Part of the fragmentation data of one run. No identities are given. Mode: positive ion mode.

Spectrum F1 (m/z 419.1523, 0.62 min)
Product m/z|INTENSITY
181.0724|5
225.1614|2
237.0861|2
242.0989|12
242.1866|3
273.0506|2
287.1111|2
403.1020|7
404.1007|3
419.1527|100

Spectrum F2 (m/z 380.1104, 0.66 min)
Product m/z|INTENSITY
138.0663|12
181.0717|100
182.0741|10
201.1239|5
203.0536|86
219.0179|7
221.0643|11
237.0291|15
255.0395|21
273.0500|37

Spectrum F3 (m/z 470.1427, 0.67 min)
Product m/z|INTENSITY
138.0654|9
181.0719|100
182.0739|8
237.0275|10
255.0405|14
273.0496|24
399.0826|13
417.0936|39
418.0970|7

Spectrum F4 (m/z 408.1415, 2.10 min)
Product m/z|INTENSITY
166.0450|17
175.0503|11
195.0861|28
204.0626|17
210.0802|10
217.0692|100
232.0723|86
235.0810|17
241.0755|62
320.1060|31

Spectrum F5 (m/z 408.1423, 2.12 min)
Product m/z|INTENSITY
144.0370|9
166.0457|12
195.0556|10
195.0882|22
204.0642|9
217.0687|100
232.0711|63
235.0768|10
241.0768|51
320.1078|21

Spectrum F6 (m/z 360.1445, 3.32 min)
Product m/z|INTENSITY
123.0453|14
147.0424|11
163.0406|12
163.0738|13
179.0728|13
190.0862|31
191.0698|88
192.0752|14
208.0952|100
209.1014|14

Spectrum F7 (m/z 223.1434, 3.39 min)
Product m/z|INTENSITY
108.0673|29
109.0758|24
121.0776|6
125.0475|23
133.0742|12
135.0895|32
175.1187|8
177.1393|58
178.1420|6
223.1444|100

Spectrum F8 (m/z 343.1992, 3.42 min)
Product m/z|INTENSITY
99.0434|4
102.0921|6
123.1167|19
145.0491|55
202.1076|100
203.1102|9
228.1223|6

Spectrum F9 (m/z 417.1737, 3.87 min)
Product m/z|INTENSITY
145.0476|2
273.1324|5
307.1059|3
329.0816|2
347.0962|3
355.1735|16
356.1765|3
357.1527|5
399.1652|2
417.1741|100

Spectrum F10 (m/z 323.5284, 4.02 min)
Product m/z|INTENSITY
81.0707|12
85.0658|7
99.0430|9
101.0240|12
123.1203|23
143.0936|5
145.0478|61
202.1086|100
203.1081|9
228.1252|9

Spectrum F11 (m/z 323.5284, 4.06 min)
Product m/z|INTENSITY
84.0817|10
102.0928|7
123.1175|10
143.0944|12
145.0502|43
202.1076|100
203.1134|10
228.1288|7
243.1488|5
321.1186|6

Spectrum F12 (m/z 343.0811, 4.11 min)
Product m/z|INTENSITY
123.0429|15
137.0225|6
147.0436|20
151.0382|13
179.0348|5
191.0336|100
192.0395|10
193.0871|20
221.0458|7
343.0772|8

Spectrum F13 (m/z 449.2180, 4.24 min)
Product m/z|INTENSITY
120.0797|9
300.1248|12
316.1207|12
317.1263|8
319.1434|9
331.1441|100
332.1465|27
390.1800|60
391.1846|17
449.2197|23

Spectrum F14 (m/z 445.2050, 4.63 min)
Product m/z|INTENSITY
185.0438|5
287.0725|5
383.2063|17
385.1829|6
427.1920|5
445.2043|100

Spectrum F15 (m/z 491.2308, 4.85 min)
Product m/z|INTENSITY
331.1444|47
332.1460|21
358.1345|11
361.1509|8
373.1548|100
374.1592|26
390.1788|31
432.1912|94
433.1972|35
491.2280|31

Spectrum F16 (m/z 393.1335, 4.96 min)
Product m/z|INTENSITY
123.0444|50
145.0648|23
147.0435|33
161.0610|8
165.0508|14
171.0426|28
171.0814|21
207.0666|9
241.0873|100
242.0892|15

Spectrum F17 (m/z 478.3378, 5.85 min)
Product m/z|INTENSITY
206.1048|8
224.1096|6
262.2546|9
280.2652|31
281.2669|9
298.2743|35
299.2758|8
316.2867|100
317.2886|18
478.3376|14

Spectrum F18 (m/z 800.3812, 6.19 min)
Product m/z|INTENSITY
140.0703|11
152.0715|21
220.0353|12
335.2587|88
336.2623|20
536.2738|19
554.2872|100
555.2889|35
584.2975|17
800.3814|10

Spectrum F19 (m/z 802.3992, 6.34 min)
Product m/z|INTENSITY
152.0697|5
220.0372|21
250.0478|5
268.0586|4
337.2740|100
338.2778|24
556.3034|12

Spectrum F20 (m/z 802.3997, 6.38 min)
Product m/z|INTENSITY
220.0356|20
337.2738|100
338.2787|25
413.2891|32
414.2909|6
466.1335|6
556.3019|8
557.3039|4

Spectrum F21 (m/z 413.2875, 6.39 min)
Product m/z|INTENSITY
119.0844|20
120.0879|4
413.2882|100

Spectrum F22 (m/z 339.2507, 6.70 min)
Product m/z|INTENSITY
337.2283|5
339.2509|100

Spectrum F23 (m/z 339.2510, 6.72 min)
Product m/z|INTENSITY
121.1016|4
337.2065|8
339.2509|100

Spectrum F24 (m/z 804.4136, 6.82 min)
Product m/z|INTENSITY
104.1064|34
184.0728|13
339.2892|31
483.2494|89
484.2527|31
520.3405|23
542.3212|100
543.3240|27
558.3186|33
559.3234|13

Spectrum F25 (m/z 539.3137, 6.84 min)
Product m/z|INTENSITY
104.1076|43
146.9805|14
184.0724|8
337.2040|7
337.2730|15
473.1964|7
483.2473|100
484.2532|17
502.3311|7
537.3042|13

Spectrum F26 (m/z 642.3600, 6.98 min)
Product m/z|INTENSITY
152.0707|16
170.0762|9
188.0923|40
220.0387|10
294.0743|8
339.2892|100
340.2943|34
540.3065|13
558.3174|37
559.3239|7

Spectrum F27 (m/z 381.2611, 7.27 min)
Product m/z|INTENSITY
321.2361|11
381.2622|100

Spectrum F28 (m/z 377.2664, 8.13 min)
Product m/z|INTENSITY
131.0014|11
149.0108|8
319.1969|6
320.1944|5
337.2048|35
338.2086|15
377.2667|100

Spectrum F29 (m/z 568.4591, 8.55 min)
Product m/z|INTENSITY
123.1168|16
282.2788|25
310.3094|22
311.2981|21
312.2999|7
327.3376|11
368.3524|100
369.3546|26
394.3649|8
568.4565|30

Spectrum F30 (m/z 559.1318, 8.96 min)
Product m/z|INTENSITY
223.0637|9
225.0470|6
227.0443|5
287.0017|6
357.0734|7
559.1318|100

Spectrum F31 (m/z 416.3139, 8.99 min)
Product m/z|INTENSITY
163.1246|7
185.0109|4
416.3141|100

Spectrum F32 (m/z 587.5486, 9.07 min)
Product m/z|INTENSITY
586.4471|4
587.5483|100

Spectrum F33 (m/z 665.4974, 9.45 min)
Product m/z|INTENSITY
184.0722|11
186.0780|2
334.2691|2
353.2315|3
409.2579|3
597.4103|2
663.4771|2
665.4955|100

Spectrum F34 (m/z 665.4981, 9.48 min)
Product m/z|INTENSITY
184.0735|6
185.0795|1
335.2183|3
335.2591|2
353.2312|2
409.2589|2
597.4118|1
598.4199|1
663.4818|8
665.4977|100

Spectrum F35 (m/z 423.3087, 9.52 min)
Product m/z|INTENSITY
136.0752|4
145.0860|5
253.1031|2
313.2721|10
314.2739|2
336.3239|2
423.3091|100

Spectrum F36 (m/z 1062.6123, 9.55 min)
Product m/z|INTENSITY
220.0368|15
466.1341|7
597.4884|100
598.4918|43
599.4935|9
816.5176|18
817.5208|9
1062.6127|6

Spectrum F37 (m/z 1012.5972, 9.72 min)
Product m/z|INTENSITY
152.0675|5
220.0359|16
466.1272|8
547.4708|100
548.4734|40
549.4794|10
766.4985|22
767.4989|9
976.5797|5
1012.5962|8

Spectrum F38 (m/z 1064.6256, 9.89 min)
Product m/z|INTENSITY
220.0367|16
466.1326|7
599.5036|100
600.5071|43
601.5089|9
818.5334|23
819.5358|12
1064.6315|6

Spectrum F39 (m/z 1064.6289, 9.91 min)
Product m/z|INTENSITY
220.0368|16
466.1323|7
599.5039|100
600.5074|44
601.5098|9
818.5338|22
819.5359|12
1064.6290|7

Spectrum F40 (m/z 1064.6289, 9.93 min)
Product m/z|INTENSITY
220.0368|14
466.1314|7
599.5037|100
600.5071|43
601.5103|9
818.5331|19
819.5370|9
1064.6290|8

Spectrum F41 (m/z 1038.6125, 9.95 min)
Product m/z|INTENSITY
152.0701|4
220.0363|14
466.1314|9
573.4882|100
574.4915|37
575.4953|9
792.5195|16
793.5190|7
1038.6116|8

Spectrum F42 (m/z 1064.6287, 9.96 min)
Product m/z|INTENSITY
152.0701|5
220.0367|14
466.1319|7
599.5035|100
600.5067|43
601.5093|8
818.5328|15
819.5353|8
1064.6283|7

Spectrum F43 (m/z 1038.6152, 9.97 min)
Product m/z|INTENSITY
152.0714|5
220.0368|12
466.1322|8
573.4880|100
574.4912|44
575.4954|10
792.5176|17
793.5233|6
1038.6138|7

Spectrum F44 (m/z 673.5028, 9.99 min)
Product m/z|INTENSITY
184.0735|11
337.2342|6
393.2643|3
671.4869|11
673.5008|100

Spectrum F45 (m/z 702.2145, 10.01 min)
Product m/z|INTENSITY
223.0642|50
281.0497|14
285.0089|29
299.0599|37
300.0623|15
355.0715|100
356.0705|33
359.0270|40
371.1029|27
429.0871|20

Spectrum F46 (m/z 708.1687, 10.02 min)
Product m/z|INTENSITY
277.2168|7
286.0102|5
354.3757|7
355.0692|7
356.0766|7
357.0674|14
571.4709|34
613.4826|14
614.4895|7
708.1681|100

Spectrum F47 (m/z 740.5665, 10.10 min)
Product m/z|INTENSITY
248.2368|17
260.2375|100
261.2393|17
262.2533|25
278.2489|19
542.4952|19
560.5056|31
561.5081|15
738.5497|94
740.5557|19

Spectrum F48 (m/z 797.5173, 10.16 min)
Product m/z|INTENSITY
184.0732|100
185.0774|6
519.2914|6
782.5682|5
797.5177|22

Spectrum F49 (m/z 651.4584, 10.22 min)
Product m/z|INTENSITY
137.0575|2
173.0909|3
184.0733|4
317.2082|7
318.2138|2
335.2619|2
373.2339|3
648.4905|5
649.5014|15
651.4598|100

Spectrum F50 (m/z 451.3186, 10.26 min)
Product m/z|INTENSITY
140.1432|9
151.0731|4
187.0358|100
188.0411|12
451.3180|16

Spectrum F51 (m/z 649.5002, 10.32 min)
Product m/z|INTENSITY
184.0718|6
337.2335|10
339.2993|5
391.2475|7
393.2551|11
479.3714|19
480.3690|7
646.4983|4
647.4865|76
649.5011|100

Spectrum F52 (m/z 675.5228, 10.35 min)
Product m/z|INTENSITY
184.0725|63
185.0770|3
337.2331|6
393.2665|3
673.5027|56
675.5170|100

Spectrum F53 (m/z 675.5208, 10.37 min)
Product m/z|INTENSITY
184.0731|100
185.0785|6
393.2596|4
673.5032|66
675.5163|47

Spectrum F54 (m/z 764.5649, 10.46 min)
Product m/z|INTENSITY
184.0735|2
482.3115|1
764.5649|100

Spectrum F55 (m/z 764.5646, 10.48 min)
Product m/z|INTENSITY
184.0728|4
570.5193|1
764.5659|100

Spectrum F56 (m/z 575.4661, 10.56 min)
Product m/z|INTENSITY
263.2376|11
284.2898|8
296.2607|12
310.3142|12
313.2808|7
319.2225|13
554.5159|11
573.4511|10
573.5021|9
575.4643|100

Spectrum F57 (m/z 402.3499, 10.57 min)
Product m/z|INTENSITY
108.0569|6
136.0516|27
137.0589|100
138.0665|36
149.0587|5
150.0671|14
163.0760|8
177.0909|69
178.0969|8
402.3496|52

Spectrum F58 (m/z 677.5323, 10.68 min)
Product m/z|INTENSITY
132.1001|2
184.0731|41
321.2380|3
377.2668|4
395.2786|13
396.2816|4
549.3099|3
661.4371|2
675.5148|45
677.5336|100

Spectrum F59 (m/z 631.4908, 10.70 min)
Product m/z|INTENSITY
303.2407|2
313.2778|3
319.2251|6
375.2548|2
629.4783|18
631.4928|100

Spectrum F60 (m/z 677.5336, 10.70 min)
Product m/z|INTENSITY
184.0735|100
185.0788|6
321.2378|6
377.2674|5
395.2755|9
675.5171|36
677.5320|58

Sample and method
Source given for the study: food metagenome
Acquired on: maXis
Preparation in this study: Standard ethanol extraction of food; C18 reversed-phase UHPLC; Bruker maXis Impact qTOF, positive polarity LC-MS/MS.
Run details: method: C18 UHPLC, positive mode, maXis Impact; extract: ethanol
Project: GFOP - Food - plate25 complex mixed
Repository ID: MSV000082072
